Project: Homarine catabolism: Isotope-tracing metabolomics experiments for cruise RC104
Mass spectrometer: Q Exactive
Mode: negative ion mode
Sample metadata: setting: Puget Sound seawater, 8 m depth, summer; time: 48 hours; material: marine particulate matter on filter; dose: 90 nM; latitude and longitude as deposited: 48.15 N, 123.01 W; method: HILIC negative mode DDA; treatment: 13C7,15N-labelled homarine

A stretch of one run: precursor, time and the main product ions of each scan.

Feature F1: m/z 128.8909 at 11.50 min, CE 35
128.891	100

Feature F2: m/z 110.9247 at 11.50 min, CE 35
73.985	1
73.989	1
110.925	100

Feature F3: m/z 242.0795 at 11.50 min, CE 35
78.958	100
130.888	3
146.866	3
152.995	23
168.042	59
171.005	5
242.080	88

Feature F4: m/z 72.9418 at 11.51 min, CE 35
54.971	10
55.398	8
55.639	9
56.777	9
57.752	11
59.813	10
62.270	8
65.696	9
71.304	10
72.942	100

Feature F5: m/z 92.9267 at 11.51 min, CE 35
65.013	4
73.010	3
92.927	100

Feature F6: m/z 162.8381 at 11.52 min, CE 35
59.013	1
121.051	1
162.838	100

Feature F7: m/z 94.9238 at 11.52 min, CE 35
76.969	100
94.924	9

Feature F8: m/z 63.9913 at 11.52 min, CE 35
63.991	100

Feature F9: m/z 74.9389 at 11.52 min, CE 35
59.966	19
72.992	19
74.939	100

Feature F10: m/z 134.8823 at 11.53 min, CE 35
75.007	2
99.925	1
134.882	100

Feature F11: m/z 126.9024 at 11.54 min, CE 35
55.002	2
56.969	1
59.921	1
120.952	2
126.902	100

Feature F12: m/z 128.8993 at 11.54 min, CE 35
128.891	100

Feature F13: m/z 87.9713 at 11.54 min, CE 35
59.217	99
59.784	99
59.827	95
64.784	100
70.289	97

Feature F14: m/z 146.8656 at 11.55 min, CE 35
146.866	100
147.019	1
147.066	1

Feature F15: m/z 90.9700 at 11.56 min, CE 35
50.002	3
62.929	1
64.018	2
74.990	8
90.970	100

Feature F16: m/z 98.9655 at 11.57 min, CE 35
59.616	80
65.102	90
65.233	98
73.338	83
74.047	85
74.086	100
80.976	90

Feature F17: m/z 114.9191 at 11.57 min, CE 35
63.019	1
71.013	12
71.049	2
73.070	1
111.069	1
114.919	100

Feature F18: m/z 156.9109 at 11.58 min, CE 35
61.987	100
93.053	5
156.911	39

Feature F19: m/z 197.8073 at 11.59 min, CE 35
160.841	36
162.838	100
197.807	70

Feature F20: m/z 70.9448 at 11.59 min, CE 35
51.457	10
52.300	9
65.905	10
70.945	100

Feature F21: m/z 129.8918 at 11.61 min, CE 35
129.892	100
130.040	1

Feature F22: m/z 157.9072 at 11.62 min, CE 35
61.987	100
157.907	72

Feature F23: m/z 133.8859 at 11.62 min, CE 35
65.013	1
77.919	1
107.024	1
133.886	100

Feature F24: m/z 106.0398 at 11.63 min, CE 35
59.995	3
62.887	1
64.018	13
65.013	16
103.919	1
106.040	100

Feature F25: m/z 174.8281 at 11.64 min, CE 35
65.013	1
74.993	3
76.075	1
79.015	1
80.915	1
85.065	2
90.970	2
106.040	1
113.059	4
114.919	2
115.039	5
116.917	1
121.040	1
132.056	1
133.040	1
134.035	2
134.981	1
148.051	1
148.961	16
151.950	2
157.050	2
174.828	100

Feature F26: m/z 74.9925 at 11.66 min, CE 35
74.993	100

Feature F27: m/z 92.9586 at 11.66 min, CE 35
73.010	12
74.989	4
87.054	3
90.970	4
92.959	100

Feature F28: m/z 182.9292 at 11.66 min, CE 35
61.987	100
182.929	51

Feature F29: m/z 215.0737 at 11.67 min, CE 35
65.957	10
66.965	22
74.993	1
78.918	3
80.916	2
92.049	3
93.053	4
132.983	2
138.039	3
139.042	2
142.996	4
144.000	5
144.008	6
147.100	8
148.961	6
149.116	13
158.007	2
159.011	3
171.019	1
174.940	1
188.879	4
215.074	100

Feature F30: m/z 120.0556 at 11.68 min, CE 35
51.931	3
53.020	3
61.987	42
65.013	7
80.924	4
95.000	3
112.027	3
120.055	100

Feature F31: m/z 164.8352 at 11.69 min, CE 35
75.008	12
82.040	5
90.970	12
121.028	83
149.009	8
153.971	3
164.835	100

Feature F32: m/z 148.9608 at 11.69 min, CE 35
74.993	63
90.932	2
148.961	100

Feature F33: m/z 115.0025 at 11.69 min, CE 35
71.013	100
71.049	9
73.039	4
74.992	14
115.002	7

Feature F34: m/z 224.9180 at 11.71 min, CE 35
74.944	2
74.992	5
79.097	2
86.977	2
166.927	3
198.077	3
204.101	2
224.917	100

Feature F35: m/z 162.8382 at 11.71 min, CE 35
59.013	2
82.040	10
99.001	2
118.991	4
119.023	3
119.049	4
120.056	7
121.040	6
121.051	35
136.051	8
139.154	2
162.838	100

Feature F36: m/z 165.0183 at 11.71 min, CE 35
75.007	11
82.040	5
90.970	11
121.028	100
149.009	8
153.971	3
165.019	13

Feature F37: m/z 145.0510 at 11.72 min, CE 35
66.968	6
72.901	7
83.049	45
84.044	11
100.925	13
101.060	47
101.071	8
109.039	9
118.040	100
125.035	6
127.050	22
128.034	7
145.051	54

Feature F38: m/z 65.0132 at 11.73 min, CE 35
51.909	1
65.013	100

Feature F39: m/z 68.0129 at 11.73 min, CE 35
50.002	29
65.997	4
68.013	100

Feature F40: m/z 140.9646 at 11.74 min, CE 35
63.961	6
74.993	100

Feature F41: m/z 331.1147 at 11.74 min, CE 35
72.919	18
73.028	24
75.008	74
78.958	24
123.092	37
135.091	27
153.102	40
163.087	30
193.097	24
197.093	26
211.108	47
225.124	41
239.103	63
243.135	66
264.943	33
269.114	65
269.919	23
287.124	24
300.924	25
304.907	22
304.936	59
322.933	100

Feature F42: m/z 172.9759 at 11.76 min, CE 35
74.993	47
90.970	11
111.044	5
111.080	9
129.054	11
132.055	4
132.983	100
133.984	3
154.946	51
172.976	82

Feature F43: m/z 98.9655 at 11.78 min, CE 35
72.893	100
72.975	97

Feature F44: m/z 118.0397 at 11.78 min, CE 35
57.899	26
64.018	79
74.032	63
91.029	41
100.925	36
118.040	100

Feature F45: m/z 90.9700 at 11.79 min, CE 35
50.002	1
59.907	1
74.989	8
90.970	100

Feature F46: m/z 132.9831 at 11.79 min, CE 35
65.013	1
74.993	10
91.029	1
93.000	3
106.040	1
132.983	100

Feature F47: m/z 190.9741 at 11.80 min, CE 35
74.993	1
90.970	2
132.983	6
150.958	1
164.939	3
190.974	100

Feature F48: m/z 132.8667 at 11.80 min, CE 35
74.993	19
91.029	1
93.000	6
132.867	100

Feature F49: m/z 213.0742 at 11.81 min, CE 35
63.961	10
64.969	20
65.968	1
92.049	3
93.053	4
136.043	3
137.046	1
141.001	4
142.004	5
146.097	1
147.100	7
148.112	2
149.115	11
156.012	1
157.015	2
213.078	100

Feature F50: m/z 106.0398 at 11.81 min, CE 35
59.995	2
64.018	11
65.013	13
79.029	1
102.922	1
103.919	1
106.040	100

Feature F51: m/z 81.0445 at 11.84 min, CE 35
64.018	5
65.013	22
81.045	100

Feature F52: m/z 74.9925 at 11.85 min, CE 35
74.993	100

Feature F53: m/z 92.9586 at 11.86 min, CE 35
65.013	30
65.038	11
65.997	14
73.010	33
74.989	13
82.882	4
83.932	5
88.104	4
90.970	10
92.959	100

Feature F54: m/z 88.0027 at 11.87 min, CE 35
51.901	12
72.966	14
79.092	12
81.072	12
88.003	100

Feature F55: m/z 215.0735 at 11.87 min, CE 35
65.957	12
66.965	23
74.992	3
78.918	2
80.916	1
92.049	2
93.053	4
132.983	3
138.039	2
139.042	2
142.997	3
144.000	5
144.008	5
147.100	8
148.961	12
149.115	12
158.007	1
159.011	2
174.940	3
192.951	2
192.972	1
215.073	100

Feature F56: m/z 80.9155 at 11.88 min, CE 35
64.018	1
65.013	3
80.916	100

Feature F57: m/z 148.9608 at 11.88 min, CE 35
74.993	57
90.932	2
148.961	100

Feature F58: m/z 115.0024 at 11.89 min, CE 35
59.013	4
66.926	5
71.013	100
71.049	15
73.039	7
74.992	19
115.002	5

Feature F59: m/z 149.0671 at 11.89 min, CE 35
74.993	100
75.993	4
90.932	3

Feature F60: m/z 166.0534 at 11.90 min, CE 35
79.956	46
80.964	4
121.028	3
122.032	16
150.008	2
166.053	100

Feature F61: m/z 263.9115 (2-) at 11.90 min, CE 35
74.992	15
202.947	22
211.952	13
215.937	40
216.437	15
224.942	89
224.953	12
225.443	33
228.927	34
237.920	14
237.932	90
237.944	12
238.433	25
246.937	25
250.412	15
250.922	100
251.423	22
259.429	11
259.927	51
260.427	11
263.912	32
281.917	14

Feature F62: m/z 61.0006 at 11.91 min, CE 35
60.992	100

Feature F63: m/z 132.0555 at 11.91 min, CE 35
64.018	7
65.013	14
67.029	76
72.882	4
73.093	4
74.012	4
74.993	45
81.045	20
88.960	5
91.029	100
93.000	6
105.044	42
109.101	5
129.011	4
132.056	92
